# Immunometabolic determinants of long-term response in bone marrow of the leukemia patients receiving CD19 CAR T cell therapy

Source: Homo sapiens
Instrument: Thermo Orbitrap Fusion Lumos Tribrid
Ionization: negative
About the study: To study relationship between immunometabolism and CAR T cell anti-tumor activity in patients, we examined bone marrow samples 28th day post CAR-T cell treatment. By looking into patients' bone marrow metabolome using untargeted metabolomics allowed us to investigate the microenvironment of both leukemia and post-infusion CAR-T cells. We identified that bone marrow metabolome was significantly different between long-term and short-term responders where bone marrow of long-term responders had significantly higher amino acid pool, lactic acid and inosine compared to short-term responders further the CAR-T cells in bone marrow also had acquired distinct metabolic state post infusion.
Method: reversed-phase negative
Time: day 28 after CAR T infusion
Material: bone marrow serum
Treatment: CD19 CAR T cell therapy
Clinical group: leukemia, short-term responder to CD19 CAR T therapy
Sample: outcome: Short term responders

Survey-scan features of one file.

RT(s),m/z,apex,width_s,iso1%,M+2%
528,296.9794,6.2e5,7,-,-
528,321.1475,5.3e5,5,-,-
528,311.1865,3.6e5,2,-,-
529,331.0389,2.5e5,22,-,-
529,335.0137,8.1e5,55,-,-
529,315.0076,7.4e5,57,-,-
529,669.2774,7.2e5,3,-,-
529,353.0239,7.2e5,75,-,-
529,611.3804,3.4e5,7,-,-
529,239.0131,2.7e5,50,-,-
529,565.0326,2.1e5,17,-,-
530,548.2319,9.9e5,2,-,-
530,679.2262,3.9e5,3,-,-
530,559.0416,2.1e5,4,-,-
530,607.3493,6.9e5,4,-,-
530,342.9832,6.5e5,5,-,-
530,352.0860,4.8e5,5,-,-
530,241.1445,4.6e5,2,-,-
531,337.0293,1.1e6,40,-,-
531,307.0191,6.6e5,26,-,-
531,319.0191,6.1e5,42,-,-
531,503.3229,5.7e5,2,-,-
531,293.0039,4.7e5,73,-,-
531,261.0156,4.6e5,45,-,-
531,413.2008,3.4e5,4,-,-
531,569.3643,2.3e5,21,-,-
532,339.0257,4.2e5,41,-,-
532,567.2995,2.5e5,2,-,-
532,257.1758,1.0e6,3,-,-
533,219.0051,4.7e5,35,-,-
533,573.0200,2.3e5,12,-,-
533,346.9945,9.9e5,45,-,-
533,332.9982,9.8e5,57,-,-
533,365.0236,8.0e5,76,-,-
533,329.0232,3.9e5,46,-,-
533,371.0323,2.8e5,35,-,-
533,129.9363,2.1e5,32,-,-
534,134.8946,3.2e5,51,-,-
534,612.2616,2.4e5,39,-,-
534,356.9796,2.2e5,4,-,-
534,267.0063,7.3e5,59,-,-
534,351.0449,4.1e5,32,-,-
534,824.5456,2.0e5,4,-,-
535,379.0009,1.3e6,52,-,-
535,284.9969,9.2e5,72,-,-
535,328.9860,3.9e5,48,-,-
536,306.9824,4.4e5,18,-,-
536,293.0222,3.8e5,24,-,-
536,285.2070,3.1e5,4,-,-
536,548.2322,1.3e6,2,-,-
536,309.1710,5.2e5,2,-,-
536,498.2898,5.1e5,5,-,-
536,349.0292,4.4e5,53,-,-
537,338.9885,1.1e6,21,-,-
537,179.0714,4.2e5,5,-,-
537,142.9925,1.9e5,8,-,-
537,374.9893,1.1e6,28,-,-
537,221.1547,1.1e6,2,-,-
537,665.3762,6.7e5,2,-,-
537,583.0230,2.1e5,5,-,-
538,325.0098,1.1e6,24,-,-
538,298.9762,5.2e5,6,-,-
538,514.2845,3.0e5,2,-,-
538,503.3229,2.7e5,3,-,-
538,853.5788,2.3e5,14,-,-
539,193.0904,5.2e5,6,-,-
539,311.0133,6.0e5,71,-,-
539,231.0052,5.9e5,44,-,-
539,178.2974,5.4e5,11,-,-
539,381.0353,4.3e5,50,-,-
539,309.0169,3.9e5,50,-,-
539,361.0294,3.8e5,45,-,-
540,464.3148,4.4e5,18,-,-
540,309.1016,3.0e5,4,-,-
540,443.0528,2.7e5,19,-,-
540,493.0499,2.2e5,6,-,-
540,326.1878,2.0e5,18,-,-
540,524.9998,1.9e5,2,-,-
540,337.0099,1.2e6,30,-,-
540,353.0041,1.1e6,68,-,-
540,357.0162,8.4e5,30,-,-
540,295.0012,7.4e5,49,-,-
540,327.0076,6.6e5,50,-,-
540,379.0395,3.9e5,44,-,-
540,439.0397,3.7e5,56,-,-
540,327.0260,3.6e5,51,-,-
540,553.0325,2.8e5,9,-,-
540,545.2043,2.4e5,4,-,-
541,289.1058,1.3e6,2,-,-
541,298.9944,1.2e6,6,-,-
541,369.0353,8.6e5,45,-,-
541,204.9893,8.5e5,47,-,-
541,302.9881,7.7e5,38,-,-
541,216.9894,5.0e5,53,-,-
541,210.9993,4.5e5,81,-,-
542,321.1474,9.7e5,5,-,-
542,611.3806,3.5e5,2,-,-
542,378.9833,3.0e5,24,-,-
542,128.9966,2.4e5,66,-,-
542,524.3360,1.1e6,21,-,-
542,463.2342,1.0e6,2,-,-
542,287.2017,9.0e5,2,-,-
542,597.1935,8.3e5,2,-,-
542,563.1434,6.9e5,2,-,-
542,629.1311,6.6e5,2,-,-
542,187.1340,6.4e5,9,-,-
542,503.3229,5.6e5,6,-,-
542,334.9771,5.2e5,12,-,-
542,366.9831,4.1e5,34,-,-
542,341.0231,4.0e5,38,-,-
542,227.0384,3.5e5,4,-,-
542,283.1913,3.4e5,7,-,-
542,295.0199,3.0e5,74,-,-
542,491.0539,2.9e5,25,-,-
542,421.0494,2.2e5,9,-,-
543,309.1710,1.0e6,4,-,-
543,232.9843,8.0e5,13,-,-
543,325.0292,3.0e5,48,-,-
543,269.0023,6.3e5,92,-,-
543,351.0257,3.4e5,42,-,-
543,359.0327,3.3e5,50,-,-
543,344.9792,3.3e5,3,-,-
543,391.0394,2.7e5,38,-,-
543,399.0460,2.7e5,32,-,-
543,597.0394,2.5e5,14,-,-
543,565.0322,2.4e5,12,-,-
544,391.2855,7.8e5,4,-,-
544,417.0367,4.4e5,64,-,-
544,270.9814,3.8e5,37,-,-
544,553.0129,2.3e5,4,-,-
545,350.9888,1.0e6,37,-,-
545,377.0045,9.1e5,45,-,-
545,379.0199,6.7e5,53,-,-
545,425.0241,6.5e5,67,-,-
545,527.1937,4.2e5,3,-,-
545,251.0117,3.8e5,51,-,-
545,583.0228,2.9e5,12,-,-
545,608.3189,2.6e5,9,-,-
546,478.1986,1.3e6,3,-,-
546,359.0139,7.1e5,42,-,-
546,178.2984,4.7e5,4,-,-
546,330.9825,3.8e5,38,-,-
546,326.1878,2.4e5,8,-,-
546,322.9943,1.1e6,28,-,-
546,312.9920,6.4e5,43,-,-
546,285.2071,3.6e5,4,-,-
546,525.3395,3.6e5,21,-,-
547,236.9958,8.1e5,41,-,-
547,457.0303,6.8e5,56,-,-
547,298.9762,2.7e5,5,-,-
548,592.3626,7.0e5,15,35,-
548,369.0164,6.1e5,49,-,-
548,383.0511,3.7e5,31,-,-
548,403.0387,3.0e5,25,-,-
548,221.0037,2.4e5,7,-,-
548,343.0006,1.2e6,27,-,-
548,411.0462,3.4e5,46,-,-
548,571.0224,2.3e5,7,-,-
549,195.1390,9.9e5,2,-,-
549,367.0197,6.9e5,69,-,-
549,263.0118,4.4e5,102,-,-
549,275.0121,2.8e5,9,-,-
549,320.9792,2.2e5,5,-,-
549,399.0262,7.7e5,42,-,-
549,377.0231,6.2e5,61,-,-
549,364.9854,4.6e5,65,-,-
549,541.0506,3.8e5,60,-,-
550,325.1845,1.1e6,74,-,-
550,549.3074,1.1e6,2,-,-
550,397.0108,9.4e5,50,-,-
550,343.0196,6.6e5,65,-,-
550,389.0229,5.8e5,43,-,-
550,411.0268,5.5e5,56,-,-
550,383.0316,4.9e5,33,-,-
550,471.0463,3.5e5,48,-,-
550,248.0800,3.3e5,51,-,-
550,355.0005,1.4e6,30,-,-
550,375.0070,1.0e6,33,-,-
550,401.0419,6.3e5,48,-,-
550,391.0203,5.5e5,50,-,-
550,410.9898,4.8e5,42,-,-
550,304.9861,4.8e5,111,-,-
550,336.9731,2.9e5,4,-,-
551,437.0430,2.2e5,7,-,-
551,143.0714,2.1e5,4,-,-
552,424.9867,4.0e5,47,-,-
552,413.0423,3.7e5,42,-,-
552,415.0579,3.4e5,24,-,-
552,503.0530,2.7e5,17,-,-
552,529.0507,2.3e5,5,-,-
552,129.9363,2.2e5,5,-,-
552,621.3289,1.3e6,3,39,-
552,323.1631,5.7e5,5,-,-
552,341.2334,4.5e5,7,-,-
552,331.0211,4.2e5,144,-,-
552,584.3575,4.2e5,2,-,-
552,415.0392,3.2e5,34,-,-
552,435.0454,2.6e5,5,-,-
552,397.1691,2.5e5,3,-,-
553,415.0020,1.1e6,43,-,-
